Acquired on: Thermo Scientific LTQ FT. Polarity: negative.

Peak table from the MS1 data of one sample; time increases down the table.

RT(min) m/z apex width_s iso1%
5.76 487.178 6.9e4 16 -
5.78 474.146 2.9e5 13 16
5.78 488.162 9.9e4 9 -
5.78 375.114 3.7e4 13 -
5.80 816.262 1.3e5 9 29
5.80 830.277 4.7e4 7 -
5.80 195.051 2.3e4 17 -
5.83 377.085 9.9e5 10 13
5.83 719.202 8.3e5 9 27
5.83 781.202 5.8e5 12 26
5.83 557.149 3.8e5 10 18
5.83 1123.319 1.6e5 9 37
5.83 1061.318 1.6e5 7 37
5.83 341.109 9.8e4 16 14
5.83 829.295 3.1e4 12 -
5.83 737.212 3.1e4 9 -
5.83 793.135 2.6e4 10 -
5.85 215.033 1.4e6 14 6
5.85 439.086 4.0e5 16 -
5.85 387.114 2.7e5 19 15
5.85 729.230 1.3e5 15 30
5.85 759.230 3.0e4 13 49
5.85 951.304 3.0e4 7 -
5.87 395.096 1.4e6 16 12
5.87 609.188 1.1e5 12 20
5.87 575.159 3.6e4 10 -
5.87 961.267 2.4e4 10 -
5.90 619.149 1.9e5 16 21
5.90 665.145 5.1e4 10 -
5.90 768.234 2.6e4 10 -
5.90 799.213 2.2e4 15 -
5.92 225.061 7.8e5 20 7
5.92 405.125 2.9e5 19 15
5.92 688.172 1.8e5 7 19
5.92 179.056 1.0e5 17 -
5.92 447.135 9.2e4 12 -
5.92 567.178 9.0e4 16 25
5.92 346.056 7.5e4 9 -
5.92 359.119 6.7e4 10 -
5.92 345.104 6.2e4 10 -
5.92 267.072 5.6e4 13 -
5.92 440.089 5.2e4 15 -
5.92 503.092 4.1e4 10 -
5.92 1030.288 4.1e4 7 -
5.92 401.023 4.0e4 14 -
5.92 917.135 3.4e4 9 -
5.95 277.033 2.6e5 17 7
5.95 457.096 2.3e5 17 15
5.95 526.119 1.7e5 9 16
5.95 223.046 1.6e5 10 -
5.95 706.183 4.1e4 6 -
5.95 323.028 3.7e4 9 -
5.95 678.203 2.7e4 9 -
5.95 637.160 2.6e4 16 -
5.95 537.063 2.1e4 10 -
5.97 269.051 6.1e4 19 -
5.97 403.109 4.5e4 9 -
5.97 565.162 2.6e4 9 -
5.97 473.151 2.4e4 7 -
6.00 399.026 5.9e4 16 -
6.00 528.166 3.2e4 13 -
6.00 823.238 2.7e4 9 -
6.00 258.982 2.4e4 7 -
6.02 643.173 8.1e4 13 24
6.04 315.093 7.5e4 8 -
6.04 533.173 5.0e4 7 -
6.07 371.120 6.2e5 8 13
6.07 191.056 1.6e5 7 -
6.07 414.081 5.2e4 6 -
6.07 514.134 4.9e4 6 -
6.07 594.145 4.5e4 6 -
6.07 576.135 3.9e4 4 -
6.09 669.192 1.4e5 6 -
6.09 362.109 1.3e5 7 -
6.09 532.144 1.2e5 6 18
6.09 352.081 1.1e5 7 -
6.09 542.173 8.0e4 6 -
6.09 383.120 6.3e4 6 -
6.09 508.168 4.8e4 6 -
6.09 354.078 3.8e4 6 -
6.09 524.163 3.3e4 6 -
6.09 415.110 2.5e4 7 -
6.09 489.129 2.4e4 4 -
6.11 748.192 3.9e4 6 -
6.11 611.196 2.6e4 6 -
6.11 401.130 2.0e4 6 -
6.14 389.130 1.1e5 7 -
6.14 611.145 6.6e4 10 19
6.14 510.125 3.8e4 4 -
6.14 207.051 3.1e4 38 -
6.14 379.100 2.2e4 7 -
6.16 209.067 8.7e4 9 -
6.16 373.077 6.5e4 9 -
6.16 351.058 5.4e4 6 -
6.16 367.111 5.3e4 6 -
6.16 652.173 4.5e4 5 -
6.16 551.184 2.4e4 9 -
6.16 349.100 2.0e4 7 -
6.19 242.052 1.1e5 11 -
6.19 378.077 1.0e5 6 -
6.19 220.032 9.7e4 6 -
6.19 515.124 6.5e4 6 -
6.19 357.080 4.2e4 6 -
6.19 400.096 4.2e4 8 -
6.19 337.100 3.6e4 9 -
6.19 315.081 3.2e4 8 -
6.19 562.150 2.6e4 6 -
6.19 413.058 2.6e4 6 -
6.19 383.106 2.5e4 11 -
6.19 535.130 2.1e4 8 -
6.19 286.042 2.1e4 11 -
6.21 404.105 5.1e4 9 12
6.26 337.078 6.9e4 11 10
6.26 647.169 4.8e4 8 24
6.29 683.167 2.9e4 8 29
6.29 378.098 2.0e4 8 -
6.32 480.080 2.5e4 6 -
6.34 322.035 2.5e5 7 7
6.34 502.099 5.4e4 6 -
6.34 664.153 3.6e4 7 -
6.34 329.109 2.4e4 17 -
6.37 644.126 1.8e5 6 18
6.37 372.070 5.2e4 7 -
6.37 419.060 4.7e4 7 -
6.37 694.161 4.3e4 7 35
6.37 665.157 3.9e4 7 32
6.37 357.060 3.1e4 7 -
6.37 682.083 2.7e4 6 -
6.37 384.079 2.6e4 10 -
6.37 367.088 2.5e4 7 -
6.37 659.169 2.4e4 6 -
6.37 479.127 2.1e4 7 -
6.39 643.174 3.3e5 7 27
6.39 321.083 2.9e5 9 11
6.39 501.147 2.3e5 7 18
6.39 663.200 8.8e4 9 28
6.39 545.137 5.2e4 9 21
6.39 681.130 5.0e4 6 20
6.39 741.152 3.0e4 6 -
6.39 283.067 2.9e4 9 -
6.39 585.108 2.8e4 9 -
6.39 425.094 2.5e4 6 -
6.39 303.072 2.3e4 9 -
6.41 205.035 8.1e4 8 -
6.41 527.126 6.7e4 6 17
6.41 385.099 5.0e4 8 14
6.41 218.962 2.1e4 32 -
6.44 513.110 6.4e4 8 -
6.53 267.035 1.0e5 5 -
6.56 383.046 2.0e6 11 13
6.56 191.019 1.8e6 10 7
6.56 575.073 1.4e5 9 -
6.56 767.099 7.5e4 6 -
6.56 821.208 5.0e4 6 -
6.63 812.157 3.8e4 11 -
6.63 1004.186 2.3e4 11 -
6.66 481.023 4.7e4 11 -
6.66 627.985 2.7e4 15 -
6.69 613.030 4.1e5 12 18
6.69 597.055 3.1e5 14 22
6.69 805.056 9.7e4 10 28
6.69 789.083 5.9e4 10 31
6.69 1019.066 3.1e4 10 -
6.69 1021.349 2.7e4 23 43
6.69 711.008 2.5e4 10 -
6.69 1035.038 2.2e4 10 -
6.71 421.002 2.2e5 18 13
6.71 533.136 5.4e4 18 -
6.71 811.065 3.4e4 14 22
6.71 843.011 3.3e4 14 -
6.71 751.169 2.0e4 10 -
6.74 405.029 2.1e5 20 14
6.74 635.012 8.6e4 20 22
6.74 827.038 5.4e4 14 27
6.74 650.986 5.0e4 20 25
6.74 619.038 3.4e4 23 18
6.88 362.997 5.6e4 37 12
6.94 347.023 6.1e4 41 -
6.94 577.007 2.4e4 29 18
7.73 595.020 2.0e4 44 -
7.77 460.995 3.1e4 52 14
7.81 304.992 4.6e4 68 10
7.81 445.022 2.7e4 46 -
7.81 439.005 2.2e4 50 17
7.88 289.018 7.0e4 58 9
7.91 747.412 2.4e4 59 39
7.91 963.345 2.1e4 54 45
8.19 361.039 6.3e4 19 11
8.19 377.013 3.0e4 17 12
8.26 411.079 4.4e4 22 14
8.29 433.060 7.3e4 29 14
8.29 449.034 3.1e4 31 16
8.35 205.035 5.7e4 39 7
8.38 419.045 2.3e4 22 12
8.64 346.056 2.3e4 18 14
9.04 191.019 1.6e6 8 6
9.04 384.050 2.5e5 6 -
9.06 666.138 5.0e4 6 -
9.06 625.161 4.8e4 4 -
9.09 812.157 3.7e4 9 30
